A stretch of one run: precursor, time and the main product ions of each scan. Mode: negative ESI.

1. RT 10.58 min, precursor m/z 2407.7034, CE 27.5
strong (>30%): 887.564
medium (5-30%): 205.383 241.013 282.474 283.264 305.249 319.448 349.658 787.684

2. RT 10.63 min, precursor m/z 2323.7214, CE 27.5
strong (>30%): 255.233 281.249 744.557
medium (5-30%): 282.252 480.310 745.560

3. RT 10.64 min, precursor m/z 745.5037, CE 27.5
strong (>30%): 255.233 281.249 282.252
medium (5-30%): 168.044 256.237

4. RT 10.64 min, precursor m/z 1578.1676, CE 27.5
strong (>30%): 255.234 281.249
medium (5-30%): 193.175 213.672 282.253 744.553 745.553 920.082
weak (<5%): 115.932

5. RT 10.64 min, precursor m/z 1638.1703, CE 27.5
strong (>30%): 216.030 255.233 263.884 278.647 281.249 282.253 283.265 327.233 744.550
medium (5-30%): 158.587 191.310

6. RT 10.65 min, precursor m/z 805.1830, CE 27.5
strong (>30%): 255.233 281.249
medium (5-30%): 256.237 282.252
weak (<5%): 253.217

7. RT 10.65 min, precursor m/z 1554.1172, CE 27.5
strong (>30%): 255.233 281.249 744.557
medium (5-30%): 209.960 239.835 806.798 1136.304

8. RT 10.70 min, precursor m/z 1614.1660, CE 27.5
strong (>30%): 281.249 283.265 303.234 794.573
medium (5-30%): 253.217 255.234 305.249 744.555 849.560
weak (<5%): 303.199 480.308 643.091 1205.377 1261.664

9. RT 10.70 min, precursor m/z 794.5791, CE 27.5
strong (>30%): 281.249 283.265 303.233
medium (5-30%): 91.977 168.044 224.070 253.217 255.233 259.244 305.248 508.343 744.552

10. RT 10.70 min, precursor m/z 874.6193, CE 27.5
strong (>30%): 89.025 112.987 281.249
medium (5-30%): 87.895 91.972 91.978 121.084 125.904 701.156

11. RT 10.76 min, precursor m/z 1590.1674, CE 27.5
strong (>30%): 281.249
medium (5-30%): 253.217 255.233 744.556 770.572

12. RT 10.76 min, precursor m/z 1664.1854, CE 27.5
strong (>30%): 283.264 303.233
medium (5-30%): 259.243 284.267 304.236 508.343 794.573 795.576

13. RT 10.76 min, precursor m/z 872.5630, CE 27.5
strong (>30%): 112.987
medium (5-30%): 61.988 91.973
weak (<5%): 87.010

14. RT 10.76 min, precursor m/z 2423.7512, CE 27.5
strong (>30%): 281.248 283.264 303.233 744.558 794.570
medium (5-30%): 166.355 251.839 253.218 259.614 273.135 275.942 518.237 1718.525

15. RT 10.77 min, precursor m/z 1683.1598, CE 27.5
strong (>30%): 204.659 233.329 240.208 281.247 303.233 308.772 404.190 540.012 582.549 609.254 616.618 875.350 976.552 1487.640

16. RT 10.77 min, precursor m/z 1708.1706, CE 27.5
strong (>30%): 130.851 213.601 281.249 283.201 311.354 369.117 981.294

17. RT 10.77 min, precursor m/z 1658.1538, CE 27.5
strong (>30%): 118.203 137.097 236.648 281.249 377.932 390.397 623.178

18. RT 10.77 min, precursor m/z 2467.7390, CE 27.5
strong (>30%): 211.954 300.537 402.516 536.503 708.903 968.404

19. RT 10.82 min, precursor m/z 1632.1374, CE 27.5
strong (>30%): 139.716 144.360 144.841 146.100 146.381 213.383 218.891 222.945 264.013 302.668 817.196 1063.329

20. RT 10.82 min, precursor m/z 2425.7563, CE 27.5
strong (>30%): 281.249 283.265 303.233 794.572
medium (5-30%): 253.218 255.233 282.253 284.268 304.236 508.343 744.558 745.561 770.567 795.572

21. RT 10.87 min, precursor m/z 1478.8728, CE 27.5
strong (>30%): 306.083
medium (5-30%): 186.043 270.064 361.944 632.777 837.946 914.539

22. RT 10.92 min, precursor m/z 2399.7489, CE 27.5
strong (>30%): 255.233 281.249 303.233 770.565 794.568 1795.344 1819.829
medium (5-30%): 226.634 253.216 411.400 597.863

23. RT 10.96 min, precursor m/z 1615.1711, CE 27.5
strong (>30%): 255.233 281.249 283.264 303.233
medium (5-30%): 253.218 259.243 282.252 284.268 304.238 508.343 744.556 745.555 794.574 795.576

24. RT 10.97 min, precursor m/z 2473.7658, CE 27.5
strong (>30%): 283.264 303.233 794.568
medium (5-30%): 259.241 304.237 508.343 795.568 801.603 1530.924
weak (<5%): 254.652 382.696

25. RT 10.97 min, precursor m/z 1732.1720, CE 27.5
strong (>30%): 283.265 303.233
medium (5-30%): 119.752 120.785 284.267 794.576 1025.399 1080.677

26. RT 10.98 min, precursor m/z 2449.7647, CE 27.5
strong (>30%): 281.249 283.264 303.232 794.571
medium (5-30%): 183.431 264.879 272.663 301.984 304.675 307.265 376.224 566.333 770.568 1346.959

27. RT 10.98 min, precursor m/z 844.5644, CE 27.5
strong (>30%): 91.976 281.248 283.265 303.233
medium (5-30%): 59.014 168.045 181.867 224.071 259.245 279.233 307.265 508.344 645.236 794.567

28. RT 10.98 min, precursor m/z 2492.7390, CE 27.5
strong (>30%): 251.608 286.096 293.780 301.132 308.784 310.651 508.265 535.718 559.736 593.029 630.156 760.388 765.932 2079.982

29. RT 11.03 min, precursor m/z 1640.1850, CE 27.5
strong (>30%): 279.233 283.264 303.233 770.571
medium (5-30%): 168.044 259.243 281.248 508.340 794.569
weak (<5%): 307.266

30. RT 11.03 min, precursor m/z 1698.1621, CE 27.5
strong (>30%): 241.012 283.265 305.250 887.568 888.574
medium (5-30%): 240.992 297.037 306.251 382.841 419.258 581.306 582.307 979.151 1121.136

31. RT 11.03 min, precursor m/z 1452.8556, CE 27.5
strong (>30%): 306.083 909.261 1145.791 1452.857
medium (5-30%): 254.972 388.436 493.270

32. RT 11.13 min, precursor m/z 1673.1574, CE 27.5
strong (>30%): 305.249 887.566
medium (5-30%): 241.012 283.264 419.258 581.311
weak (<5%): 152.997

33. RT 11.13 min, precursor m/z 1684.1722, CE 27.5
strong (>30%): 279.233 770.575
medium (5-30%): 145.570 174.547 187.612 280.236 283.265 295.792 330.098 338.379 594.326 771.575 872.921 1402.432

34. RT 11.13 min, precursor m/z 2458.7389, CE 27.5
strong (>30%): 887.566
medium (5-30%): 223.002 241.012 283.264 305.249 419.256 581.309 599.322 888.572

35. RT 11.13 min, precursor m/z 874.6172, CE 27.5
strong (>30%): 89.025
medium (5-30%): 91.973 91.979 279.233 283.265

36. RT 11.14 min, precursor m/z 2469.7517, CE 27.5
strong (>30%): 279.233 283.264 770.576
medium (5-30%): 278.337 1495.915

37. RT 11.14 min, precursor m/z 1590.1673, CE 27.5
strong (>30%): 279.233 281.249 283.265 744.550 770.577
medium (5-30%): 253.218 255.233 480.316 508.344 513.046 672.110 906.515
weak (<5%): 153.035 225.023

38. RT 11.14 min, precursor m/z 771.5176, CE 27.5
strong (>30%): 279.233 280.236 283.264
medium (5-30%): 284.268
weak (<5%): 168.044

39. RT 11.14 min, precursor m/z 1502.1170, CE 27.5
strong (>30%): 281.249
medium (5-30%): 136.205 140.014 253.218 255.234 261.398 277.493 558.601 716.523
weak (<5%): 105.201 216.241

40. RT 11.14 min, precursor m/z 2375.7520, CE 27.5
strong (>30%): 279.233 281.249 283.264 770.573
medium (5-30%): 240.974 280.238 315.523 326.393 508.339 744.558 803.825 1442.868

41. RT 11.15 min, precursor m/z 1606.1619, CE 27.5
strong (>30%): 279.234 283.264
medium (5-30%): 124.608 142.986 209.466 287.779 307.107 364.313 408.861 431.678 770.572 811.387 1169.224

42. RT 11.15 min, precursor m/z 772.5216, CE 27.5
strong (>30%): 279.233 280.236 281.240 283.264 284.268
medium (5-30%): 168.044 285.271
weak (<5%): 91.978

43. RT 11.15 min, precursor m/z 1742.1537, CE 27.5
strong (>30%): 241.013 283.264 356.096 815.935 887.564 888.565 1231.807
medium (5-30%): 160.925 186.433 204.659 206.186 209.020 439.173 563.903

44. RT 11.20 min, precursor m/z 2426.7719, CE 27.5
strong (>30%): 279.233 283.264 303.233 770.576
medium (5-30%): 280.236 284.268 463.768 490.478 508.342 771.575 794.576 878.671 920.756 1039.086

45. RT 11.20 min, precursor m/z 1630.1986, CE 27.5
strong (>30%): 279.233 770.571
medium (5-30%): 283.265 766.436 1606.859
weak (<5%): 154.415

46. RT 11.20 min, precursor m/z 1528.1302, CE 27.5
strong (>30%): 281.249
medium (5-30%): 155.239 257.697 393.730 586.676 762.826 929.361

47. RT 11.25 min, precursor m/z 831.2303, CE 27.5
strong (>30%): 279.233 283.264
medium (5-30%): 280.236 284.268

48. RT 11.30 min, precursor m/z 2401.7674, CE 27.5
strong (>30%): 279.233 283.264 770.571
medium (5-30%): 280.236 508.341 771.575

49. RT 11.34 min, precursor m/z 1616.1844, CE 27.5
strong (>30%): 279.233 283.265
medium (5-30%): 280.237 284.268 508.341 770.571 771.575

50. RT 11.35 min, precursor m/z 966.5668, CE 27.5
strong (>30%): 112.987
medium (5-30%): 91.973 91.980
weak (<5%): 107.851 234.779 328.098

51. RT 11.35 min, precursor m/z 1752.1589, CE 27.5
strong (>30%): 151.618 228.085 247.917 258.723 281.991 344.760 407.290 735.544 881.722 1746.292
medium (5-30%): 120.405

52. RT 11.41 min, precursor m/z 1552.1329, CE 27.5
strong (>30%): 283.265 303.233
medium (5-30%): 259.243 284.269 304.237 480.310 766.539 767.546
weak (<5%): 196.040 789.290

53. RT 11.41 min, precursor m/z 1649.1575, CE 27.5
strong (>30%): 863.567
medium (5-30%): 241.012 281.249 283.265 419.257 424.375 431.578 464.921 581.310 1066.217

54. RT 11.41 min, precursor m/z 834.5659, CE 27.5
strong (>30%): 283.266 303.233
medium (5-30%): 91.976 259.244 279.233 280.237 281.238 327.233 480.307
weak (<5%): 140.013

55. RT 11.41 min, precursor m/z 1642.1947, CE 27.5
strong (>30%): 279.233 283.264 307.265
medium (5-30%): 183.127 244.153 303.234 489.919 623.711 757.434 1505.783

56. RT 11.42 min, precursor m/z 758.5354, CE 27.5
strong (>30%): 281.249
medium (5-30%): 53.915 55.022 58.071 91.973 91.979 253.218 269.249 539.107 711.965

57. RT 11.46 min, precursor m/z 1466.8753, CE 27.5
strong (>30%): 306.084 1466.872
medium (5-30%): 133.145 158.047 636.312 943.108 956.708 991.754 1159.789

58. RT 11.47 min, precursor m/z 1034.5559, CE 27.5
strong (>30%): 112.987
medium (5-30%): 91.974 91.980 180.974
weak (<5%): 111.153 708.834 815.408 1032.731

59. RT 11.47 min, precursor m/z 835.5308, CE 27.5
strong (>30%): 283.265 303.232 304.236
medium (5-30%): 64.003 70.009 80.948 91.973 91.978 147.855 214.873 284.268 328.236 471.890

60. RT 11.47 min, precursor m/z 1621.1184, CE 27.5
strong (>30%): 283.264 303.234
medium (5-30%): 144.480 156.266 174.241 259.244 284.269 304.237 479.346 602.721 767.538

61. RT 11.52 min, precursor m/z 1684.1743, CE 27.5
strong (>30%): 279.233 437.910 579.138 1295.316
medium (5-30%): 128.853 156.098 180.635 336.960 344.961 382.683 400.606

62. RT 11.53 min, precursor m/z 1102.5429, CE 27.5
strong (>30%): 91.974 112.987
medium (5-30%): 99.118 105.146 180.974 200.018 220.253 248.962 367.889 570.631

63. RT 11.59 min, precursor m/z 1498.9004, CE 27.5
strong (>30%): 306.083 1191.805 1498.897
medium (5-30%): 113.025 158.047 195.921 241.753 262.093 671.322 677.167 988.733

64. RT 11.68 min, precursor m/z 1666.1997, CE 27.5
strong (>30%): 279.233 283.265 329.247 770.574
medium (5-30%): 189.575 195.570 214.984 303.230 319.852 453.371 462.215 508.346 820.593 1531.746

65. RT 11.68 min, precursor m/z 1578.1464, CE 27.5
strong (>30%): 279.233 283.264
medium (5-30%): 339.628 480.313 521.399 642.075 712.415 742.541 957.472 1014.734 1381.595
weak (<5%): 216.072 230.250 256.151

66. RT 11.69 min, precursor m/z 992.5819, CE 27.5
strong (>30%): 112.987
medium (5-30%): 91.973 91.979 246.780 361.724 489.017

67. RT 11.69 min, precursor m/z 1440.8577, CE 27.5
strong (>30%): 101.026 306.083 371.660 467.374 1440.860

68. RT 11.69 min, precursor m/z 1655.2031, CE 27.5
strong (>30%): 242.669 267.234 283.264 329.249 396.621 396.682 458.444 467.388 693.584 1137.576 1310.129 1361.096 1478.566
medium (5-30%): 266.308

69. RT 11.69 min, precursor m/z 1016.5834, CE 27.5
strong (>30%): 91.972 91.978 112.987
medium (5-30%): 106.954 111.972 120.844 476.434 489.597 526.009 671.286 903.834

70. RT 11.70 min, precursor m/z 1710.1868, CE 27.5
strong (>30%): 125.972 133.475 173.497 193.360 213.965 220.465 436.685 539.942 1220.772

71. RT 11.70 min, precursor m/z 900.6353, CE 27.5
strong (>30%): 89.025 91.976
medium (5-30%): 112.987 205.923 283.265 305.248 381.146 534.598

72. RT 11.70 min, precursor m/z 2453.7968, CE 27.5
strong (>30%): 279.233 283.265 305.250 796.590 1182.177
medium (5-30%): 193.716 205.573 263.267 322.144 354.479 469.528 536.259 583.925 741.117

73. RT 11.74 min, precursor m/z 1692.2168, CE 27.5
strong (>30%): 283.265 305.249 329.249
medium (5-30%): 168.044 224.070 284.268 285.260 306.252 330.252 508.340 796.588 797.591 820.584 821.588

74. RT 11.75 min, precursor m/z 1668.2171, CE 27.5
strong (>30%): 283.264 305.249
medium (5-30%): 284.268 306.252 508.340 796.587 797.591

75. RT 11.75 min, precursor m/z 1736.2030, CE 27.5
strong (>30%): 283.265 305.248 796.591
medium (5-30%): 198.161 198.180 505.157 601.671 724.026

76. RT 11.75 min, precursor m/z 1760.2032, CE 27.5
strong (>30%): 156.431 226.745 283.264 305.249 1070.625
medium (5-30%): 166.401 168.220 178.883

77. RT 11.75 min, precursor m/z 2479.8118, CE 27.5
strong (>30%): 283.264 305.249 796.590
medium (5-30%): 305.281 306.254 508.339 797.592 917.014 960.250 1356.451 2128.673
weak (<5%): 264.162 397.213

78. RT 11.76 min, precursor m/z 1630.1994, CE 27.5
strong (>30%): 267.233 281.249 283.265 305.249 306.253
medium (5-30%): 380.982 711.723 758.569 796.582 797.593 944.202 1106.445 1415.569 1525.690

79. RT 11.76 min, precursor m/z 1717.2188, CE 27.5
strong (>30%): 283.265 329.249
medium (5-30%): 190.890 243.749 285.259 330.250 427.300 484.292 820.589 821.586 860.034 1405.507 1553.541 1686.049

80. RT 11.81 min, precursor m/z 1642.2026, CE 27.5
strong (>30%): 279.234 283.265 305.249
medium (5-30%): 144.955 199.743 211.817 280.238 306.254 460.987 796.592 797.591 987.809 1175.153 1595.795

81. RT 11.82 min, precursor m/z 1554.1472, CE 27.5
strong (>30%): 279.233
medium (5-30%): 211.972 230.109 252.789 262.289 283.265 304.469 344.317 446.348 1374.981

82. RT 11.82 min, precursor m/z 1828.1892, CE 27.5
strong (>30%): 126.599 127.810 166.948 177.134 187.859 216.780 246.613 285.006 315.290 388.385 527.938 754.204 998.704 1208.447

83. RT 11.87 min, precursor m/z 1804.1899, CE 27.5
strong (>30%): 127.411 189.488 189.757 305.249 312.821 571.135 1732.624

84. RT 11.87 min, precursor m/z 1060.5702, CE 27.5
strong (>30%): 112.987
medium (5-30%): 91.976 123.938 180.974 221.142 259.718 412.651 480.393 515.511

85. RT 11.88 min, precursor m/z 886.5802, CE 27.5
strong (>30%): 91.974 112.987
medium (5-30%): 354.394 354.713 656.028

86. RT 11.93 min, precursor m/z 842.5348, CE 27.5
strong (>30%): 59.013 91.972 91.978 104.912 108.051 165.150 283.242 327.233 334.073 765.288 782.627

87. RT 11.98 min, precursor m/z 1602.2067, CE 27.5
strong (>30%): 255.235 283.265 305.249 1329.322
medium (5-30%): 126.296 166.211 191.737 204.434 264.372 384.123 420.879 605.056 785.269 1361.109

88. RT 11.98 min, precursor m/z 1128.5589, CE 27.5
strong (>30%): 91.976 112.987
medium (5-30%): 82.009 180.974 493.518 562.012 779.059

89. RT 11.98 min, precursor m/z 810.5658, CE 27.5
strong (>30%): 303.233
medium (5-30%): 91.976 108.948 167.922 218.154 259.241 279.234 283.264 286.120 340.079 382.395

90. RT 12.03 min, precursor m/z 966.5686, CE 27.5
strong (>30%): 91.974 112.987
medium (5-30%): 112.045 198.125 491.371 940.913

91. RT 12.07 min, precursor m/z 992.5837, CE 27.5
strong (>30%): 112.987
medium (5-30%): 91.977

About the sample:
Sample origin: Mus musculus
Acquired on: Thermo Q Exactive Orbitrap
Medium: linoleic acid-enriched diet
Treatment: vehicle
Material: blood plasma
Sample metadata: chromatography: Reversed phase; Thermo Acclaim C30 (150 x 2.1mm,3um); diet: LA; sample source: Plasma
Data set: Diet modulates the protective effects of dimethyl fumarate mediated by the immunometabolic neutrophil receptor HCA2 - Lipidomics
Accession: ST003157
